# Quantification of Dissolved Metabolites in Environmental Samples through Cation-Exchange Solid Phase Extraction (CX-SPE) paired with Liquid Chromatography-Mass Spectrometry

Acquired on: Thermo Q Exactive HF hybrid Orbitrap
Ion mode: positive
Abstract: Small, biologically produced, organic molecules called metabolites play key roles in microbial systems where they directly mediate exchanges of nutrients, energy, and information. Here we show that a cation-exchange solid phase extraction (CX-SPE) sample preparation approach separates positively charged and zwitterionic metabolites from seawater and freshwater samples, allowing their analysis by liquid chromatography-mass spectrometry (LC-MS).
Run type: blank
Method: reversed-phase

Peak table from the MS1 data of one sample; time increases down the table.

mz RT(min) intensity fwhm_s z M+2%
123.555 1.56 1.2e5 3 - -
135.062 1.56 8.6e4 5 - -
141.091 1.57 3.8e5 3 1 -
233.070 1.57 1.0e5 5 - -
135.055 1.58 1.7e5 3 - -
166.144 1.58 1.6e5 4 - -
113.096 1.58 4.0e5 3 - -
230.139 1.58 8.4e4 3 - -
173.129 1.58 7.1e4 3 - -
212.129 1.58 6.9e4 4 - -
172.133 1.59 8.5e4 3 - -
248.186 1.59 2.1e5 7 - -
102.533 1.59 6.4e4 6 - -
167.107 1.60 2.6e5 14 - -
225.110 1.60 1.9e5 11 - -
185.117 1.60 9.6e4 7 - -
231.170 1.60 6.6e4 4 - -
245.186 1.60 1.2e5 3 - -
123.055 1.61 1.7e5 3 - -
130.008 1.61 3.6e5 333 - -
174.953 1.61 1.0e5 299 - -
183.989 1.61 6.9e4 14 - -
136.112 1.61 6.1e4 12 - -
138.091 1.62 2.1e5 4 - -
158.118 1.62 1.4e5 12 - -
110.522 1.62 1.4e5 3 - -
138.063 1.62 6.9e4 4 - -
159.149 1.62 1.3e5 4 - -
96.081 1.62 9.1e4 4 - -
115.089 1.62 9.0e4 4 - -
136.073 1.63 3.1e5 3 - -
218.139 1.63 2.0e5 4 - -
198.149 1.64 7.5e4 8 - -
314.181 1.65 1.8e5 3 1 -
122.024 1.66 8.7e4 18 - -
190.050 1.66 1.2e5 4 - -
319.136 1.66 9.0e4 4 - -
188.128 1.66 8.9e4 4 - -
392.059 1.67 1.1e5 5 - -
342.212 1.67 8.9e4 4 - -
369.043 1.67 7.6e4 4 - -
110.522 1.67 1.2e5 3 - -
115.076 1.68 4.9e5 8 - -
351.032 1.68 1.3e5 5 - -
166.050 1.68 1.2e5 4 - -
191.128 1.68 6.9e4 4 - -
264.069 1.68 1.7e5 3 - -
102.533 1.68 6.1e4 5 - -
111.044 1.69 4.8e5 4 1 -
302.196 1.69 2.4e5 3 1 -
129.091 1.70 2.2e5 4 - -
274.122 1.70 1.9e5 109 - -
213.110 1.70 1.4e5 4 - -
139.075 1.70 1.1e5 7 - -
214.254 1.70 9.6e4 2 - -
96.053 1.71 3.3e5 144 - -
187.050 1.71 1.7e5 8 - -
213.924 1.71 1.1e5 3 - -
99.014 1.71 9.2e4 16 - -
228.232 1.71 6.5e4 9 - -
175.535 1.71 6.4e4 8 - -
159.030 1.71 2.4e5 161 - -
188.563 1.71 2.4e5 8 - -
316.053 1.71 1.4e5 123 - -
168.565 1.71 1.1e5 16 - -
232.120 1.71 1.1e5 132 - -
277.098 1.71 9.0e4 3 - -
298.042 1.71 8.6e4 44 - -
100.510 1.71 8.5e4 10 - -
253.576 1.71 7.3e4 7 - -
190.144 1.72 3.6e5 3 1 -
110.522 1.72 1.3e5 5 - -
258.170 1.72 1.1e5 3 - -
148.051 1.72 9.6e4 3 - -
154.086 1.72 9.3e4 10 - -
136.039 1.72 2.5e5 3 - -
111.056 1.72 9.7e4 6 - -
139.050 1.73 3.6e5 4 - -
188.563 1.73 2.7e5 2 - -
223.010 1.73 6.6e4 5 - -
174.066 1.73 6.6e4 4 - -
158.079 1.73 6.1e4 3 - -
160.133 1.74 1.2e5 4 - -
188.128 1.74 1.2e5 4 - -
136.051 1.74 1.1e5 3 - -
157.086 1.74 7.8e4 2 - -
170.118 1.75 2.3e5 3 - -
114.074 1.75 1.2e5 4 - -
142.123 1.75 1.1e5 3 - -
177.552 1.75 9.0e4 10 - -
210.110 1.75 8.0e4 3 - -
293.999 1.75 7.4e4 43 - -
125.060 1.75 2.0e5 4 - -
166.086 1.75 7.8e4 13 - -
188.071 1.75 7.6e4 7 - -
102.533 1.75 6.9e4 4 - -
252.046 1.75 6.7e4 23 - -
193.144 1.76 2.8e5 6 - -
238.201 1.76 2.4e5 6 1 -
210.170 1.76 6.7e4 5 - -
237.936 1.77 2.4e5 3 - -
141.102 1.77 7.6e4 4 - -
185.559 1.77 6.6e4 7 - -
131.082 1.78 6.2e4 13 - -
197.129 1.79 2.0e5 3 - -
93.070 1.79 9.1e4 8 - -
113.096 1.79 1.7e5 4 - -
110.522 1.80 1.4e5 5 - -
211.957 1.80 1.1e5 3 - -
198.066 1.80 7.9e4 4 - -
155.070 1.80 6.8e4 20 - -
130.159 1.81 1.8e5 4 - -
184.540 1.81 1.4e5 34 - -
151.073 1.82 1.6e5 3 - -
150.055 1.82 1.1e5 4 - -
172.956 1.83 3.2e5 337 - -
111.117 1.83 7.7e4 3 - -
157.086 1.84 8.0e4 7 - -
154.050 1.84 6.9e4 19 - -
97.065 1.85 3.0e5 6 - -
137.071 1.86 8.9e4 3 - -
148.039 1.86 8.1e4 5 - -
166.050 1.87 2.3e5 3 - -
140.071 1.87 7.5e4 4 - -
102.533 1.87 6.6e4 10 - -
183.102 1.87 3.4e5 3 1 -
246.170 1.87 1.8e5 4 1 -
110.522 1.87 1.2e5 2 - -
218.138 1.87 6.8e4 3 - -
165.091 1.88 9.1e4 9 - -
99.014 1.88 8.9e4 9 - -
160.076 1.88 6.8e4 4 - -
201.066 1.89 1.3e5 6 - -
208.133 1.89 1.1e5 4 - -
351.032 1.90 8.8e4 4 - -
157.086 1.90 7.8e4 2 - -
171.102 1.91 9.6e4 13 - -
131.061 1.91 9.4e4 5 - -
392.059 1.91 7.7e4 4 - -
157.122 1.91 7.6e4 7 - -
110.522 1.92 1.5e5 5 - -
160.030 1.93 1.2e5 4 - -
148.522 1.93 1.2e5 4 - -
186.066 1.93 9.8e4 4 - -
144.138 1.94 2.5e5 4 - -
131.118 1.94 2.2e5 4 - -
164.045 1.96 9.6e4 3 - -
182.081 1.96 7.9e4 4 - -
114.055 1.97 8.8e4 5 - -
137.107 1.97 6.1e4 5 - -
227.175 1.98 1.7e5 3 - -
203.139 1.99 1.5e5 3 - -
99.014 1.99 7.7e4 2 - -
193.013 1.99 6.3e4 9 - -
223.097 2.01 7.9e4 66 - -
191.084 2.02 4.1e5 1 1 -
187.050 2.02 9.7e4 9 - -
171.055 2.03 1.9e5 7 - -
145.562 2.03 1.1e5 3 - -
134.055 2.03 8.0e4 3 - -
136.039 2.03 6.5e4 4 - -
170.105 2.03 1.9e5 3 1 -
294.081 2.03 1.0e5 3 - -
231.054 2.03 6.5e4 4 - -
152.095 2.04 2.1e5 3 1 -
154.060 2.04 2.0e5 3 - -
165.568 2.04 1.7e5 3 - -
145.055 2.04 1.2e5 3 - -
139.092 2.04 1.1e5 3 - -
142.552 2.04 1.0e5 3 - -
153.557 2.04 9.9e4 3 - -
253.055 2.04 8.9e4 3 - -
123.097 2.04 7.0e4 3 - -
144.552 2.04 6.9e4 3 - -
190.078 2.04 2.2e5 3 - -
146.060 2.04 1.1e5 5 - -
170.071 2.04 6.9e4 9 - -
187.144 2.05 2.5e5 3 - -
214.069 2.05 1.7e5 5 - -
113.096 2.05 1.6e5 4 - -
213.924 2.05 9.6e4 3 - -
214.254 2.05 6.3e4 3 - -
199.094 2.05 2.3e5 4 - -
101.060 2.06 2.2e5 6 - -
130.967 2.06 1.2e5 36 - -
137.133 2.07 9.6e4 4 - -
171.101 2.07 6.7e4 5 - -
188.563 2.08 2.1e5 6 - -
372.259 2.09 3.8e5 4 1 -
132.004 2.09 1.0e5 156 - -
130.539 2.10 2.1e5 3 - -
142.047 2.10 1.6e5 3 - -
119.031 2.10 6.4e4 3 - -
327.201 2.10 3.5e5 4 1 -
91.055 2.10 2.9e5 5 - -
97.515 2.10 1.0e5 81 - -
247.039 2.11 8.5e4 3 - -
110.522 2.11 1.4e5 3 - -
365.157 2.12 7.5e4 5 - -
136.076 2.12 1.6e5 4 - -
160.076 2.13 2.4e5 4 1 -
237.196 2.14 1.6e5 4 - -
137.071 2.14 7.9e4 4 - -
363.163 2.14 6.1e4 5 - -
110.522 2.15 1.4e5 6 - -
358.207 2.15 1.4e5 5 - -
99.014 2.16 1.0e5 11 - -
155.045 2.16 8.8e4 11 - -
175.050 2.16 9.6e4 5 - -
174.074 2.16 7.4e4 5 - -
141.047 2.20 8.0e4 54 - -
190.050 2.20 8.0e4 4 - -
177.055 2.20 2.3e5 72 - -
120.045 2.20 8.1e4 4 - -
180.040 2.21 1.0e5 4 - -
99.014 2.21 9.1e4 8 - -
188.563 2.22 2.1e5 12 - -
169.086 2.22 1.2e5 7 - -
227.175 2.22 3.6e5 4 - -
159.149 2.22 6.4e4 3 - -
110.522 2.23 1.3e5 3 - -
172.076 2.23 1.1e5 6 - -
232.928 2.23 8.0e4 128 - -
238.180 2.24 1.1e5 4 - -
162.058 2.25 1.2e5 4 - -
201.066 2.26 1.8e5 4 1 -
126.092 2.26 7.7e4 5 - -
165.102 2.26 6.6e4 4 - -
109.102 2.27 4.2e5 4 1 -
127.112 2.27 1.7e5 4 - -
171.102 2.27 1.2e5 3 - -
160.076 2.27 2.8e5 4 1 -
187.144 2.27 1.6e5 4 - -
156.102 2.29 7.3e4 4 - -
245.186 2.31 6.3e4 4 - -
171.102 2.33 2.6e5 5 - -
110.522 2.34 1.3e5 7 - -
99.014 2.34 8.2e4 2 - -
170.071 2.34 7.4e4 8 - -
183.989 2.34 6.9e4 19 - -
172.076 2.35 9.0e4 8 - -
151.091 2.36 2.5e5 4 1 -
179.086 2.36 6.1e4 4 - -
197.097 2.36 2.2e5 4 1 -
147.055 2.37 2.7e5 5 1 -
99.014 2.38 8.7e4 2 - -
127.021 2.38 6.1e4 4 - -
160.133 2.39 1.4e5 4 - -
142.123 2.39 2.6e5 4 - -
147.044 2.39 6.6e4 5 - -
124.076 2.40 3.9e5 5 1 -
197.129 2.41 8.0e4 4 - -
171.101 2.41 6.1e4 2 - -
188.563 2.42 2.2e5 9 - -
182.118 2.44 1.2e5 4 - -
166.050 2.44 1.2e5 8 - -
156.044 2.45 1.4e5 4 - -
273.955 2.45 7.2e4 162 - -
181.061 2.45 9.7e4 3 - -
171.993 2.46 1.8e5 32 - -
99.014 2.47 9.0e4 6 - -
217.107 2.47 8.4e4 3 - -
213.924 2.47 7.9e4 8 - -
143.118 2.47 6.2e4 4 - -
184.133 2.48 1.7e5 5 - -
208.133 2.48 8.8e4 6 - -
127.076 2.50 2.2e5 6 - -
99.014 2.51 7.8e4 3 - -
170.118 2.51 8.2e4 4 - -
232.061 2.51 6.3e4 5 - -
171.102 2.52 7.5e4 9 - -
171.055 2.52 7.2e4 8 - -
187.144 2.52 1.5e5 3 - -
271.917 2.53 6.2e4 96 - -
135.044 2.54 1.6e5 6 - -
99.014 2.54 7.9e4 3 - -
125.060 2.55 3.4e5 6 1 -
188.563 2.55 2.2e5 6 - -
216.066 2.56 1.0e5 5 - -
102.533 2.57 7.2e4 68 - -
167.055 2.57 4.5e5 4 - -
144.031 2.57 9.8e4 3 - -
149.045 2.58 2.8e5 4 - -
190.071 2.58 1.8e5 4 - -
132.523 2.58 6.1e4 3 - -
205.061 2.61 1.3e5 5 - -
126.092 2.62 4.0e5 5 1 -
129.091 2.62 1.3e5 13 - -
145.134 2.63 2.3e5 5 - -
110.522 2.63 1.5e5 24 - -
130.967 2.63 1.0e5 33 - -
127.021 2.63 1.7e5 5 - -
123.117 2.64 1.6e5 5 - -
214.903 2.64 6.2e4 33 - -
121.101 2.64 6.5e4 5 - -
139.112 2.65 9.8e4 10 - -
188.563 2.67 1.8e5 3 - -
175.050 2.67 2.3e5 5 1 -
99.014 2.67 7.4e4 4 - -
213.924 2.68 8.4e4 2 - -
155.107 2.69 1.8e5 6 - -
172.133 2.69 1.2e5 6 - -
190.061 2.69 8.7e4 5 - -
180.102 2.70 9.6e4 5 - -
213.281 2.70 6.5e4 26 - -
188.563 2.71 2.1e5 4 - -
187.050 2.73 2.4e5 4 1 -
184.133 2.73 1.8e5 5 - -
186.113 2.74 1.2e5 4 - -
109.065 2.74 3.5e5 4 1 -
214.143 2.74 9.6e4 4 - -
191.068 2.74 6.4e4 4 - -
169.086 2.75 4.3e5 4 1 -
123.081 2.75 1.2e5 5 - -
208.133 2.75 7.7e4 6 - -
111.081 2.75 2.0e5 13 - -
130.123 2.76 1.1e5 8 - -
99.014 2.76 8.4e4 7 - -
232.154 2.76 1.7e5 5 1 -
188.563 2.78 2.1e5 5 - -
216.066 2.79 8.7e4 5 - -
197.071 2.79 2.0e5 5 1 -
371.228 2.79 1.6e5 5 1 -
416.286 2.79 1.4e5 5 1 -
162.055 2.81 4.6e5 4 1 -
393.210 2.81 4.2e5 6 1 -
189.066 2.81 1.5e5 6 - -
158.096 2.81 1.2e5 7 - -
127.076 2.82 1.9e5 13 - -
216.095 2.82 2.6e5 60 - -
226.090 2.82 1.3e5 5 - -
166.086 2.83 9.3e4 5 - -
188.563 2.84 2.3e5 2 - -
99.014 2.84 8.5e4 9 - -
184.133 2.85 2.3e5 5 1 -
216.159 2.85 6.3e4 5 - -
171.102 2.85 1.3e5 11 - -
402.233 2.85 7.2e4 7 - -
263.926 2.85 6.2e4 128 - -
188.563 2.87 2.3e5 6 - -
171.102 2.87 1.2e5 6 - -
191.045 2.87 6.7e4 6 - -
152.064 2.87 6.4e4 11 - -
153.091 2.88 1.6e5 13 - -
277.098 2.88 7.4e4 79 - -
216.096 2.90 2.7e5 89 - -
183.989 2.91 6.3e4 20 - -
223.010 2.92 8.7e4 5 - -
200.071 2.93 2.0e5 9 1 -
135.117 2.93 7.2e4 12 - -
202.016 2.93 1.2e5 2 - -
191.023 2.93 9.5e4 10 - -
207.585 2.94 1.3e5 4 - -
237.057 2.94 7.9e4 4 - -
136.039 2.94 7.0e4 5 - -
231.108 2.94 9.0e4 4 - -
262.238 2.94 8.4e4 5 - -
251.201 2.94 8.2e4 5 - -
122.574 2.94 6.1e4 3 - -
121.557 2.95 4.1e5 3 - -
145.122 2.95 3.5e5 5 - -
347.241 2.95 3.4e5 3 1 -
201.089 2.95 3.3e5 4 1 -
142.572 2.95 2.2e5 3 - -
142.123 2.95 1.9e5 5 - -
262.050 2.95 1.9e5 4 - -
228.098 2.95 1.9e5 3 2 -
145.017 2.95 1.6e5 4 - -
130.086 2.95 1.4e5 5 - -
131.064 2.95 1.3e5 5 - -
236.222 2.95 9.2e4 5 - -
134.081 2.95 7.8e4 5 - -
396.313 2.95 7.8e4 3 - -
325.259 2.95 6.1e4 2 - -
186.044 2.95 3.6e5 4 - -
252.198 2.95 3.4e5 5 - -
119.054 2.95 2.6e5 4 - -
229.122 2.95 2.1e5 3 - -
288.112 2.95 1.9e5 4 - -
263.058 2.95 1.8e5 4 - -
233.096 2.95 1.5e5 4 - -
204.054 2.95 1.4e5 4 - -
169.122 2.95 1.2e5 9 - -
110.049 2.95 1.0e5 4 - -
409.211 2.95 8.3e4 3 - -
224.166 2.95 7.2e4 4 - -
288.648 2.95 6.7e4 2 - -
110.522 2.96 1.2e5 8 - -
223.011 2.96 8.4e4 12 - -
162.584 2.96 6.3e4 4 - -
99.014 2.96 8.1e4 8 - -
165.066 2.98 2.5e5 4 - -
211.144 2.98 1.8e5 4 - -
183.989 2.98 6.5e4 28 - -
213.281 2.98 6.2e4 12 - -
188.563 2.99 2.0e5 5 - -
151.091 3.00 9.3e4 2 - -
130.967 3.01 9.7e4 62 - -
137.133 3.02 7.4e4 5 - -
197.097 3.03 2.5e5 4 1 -
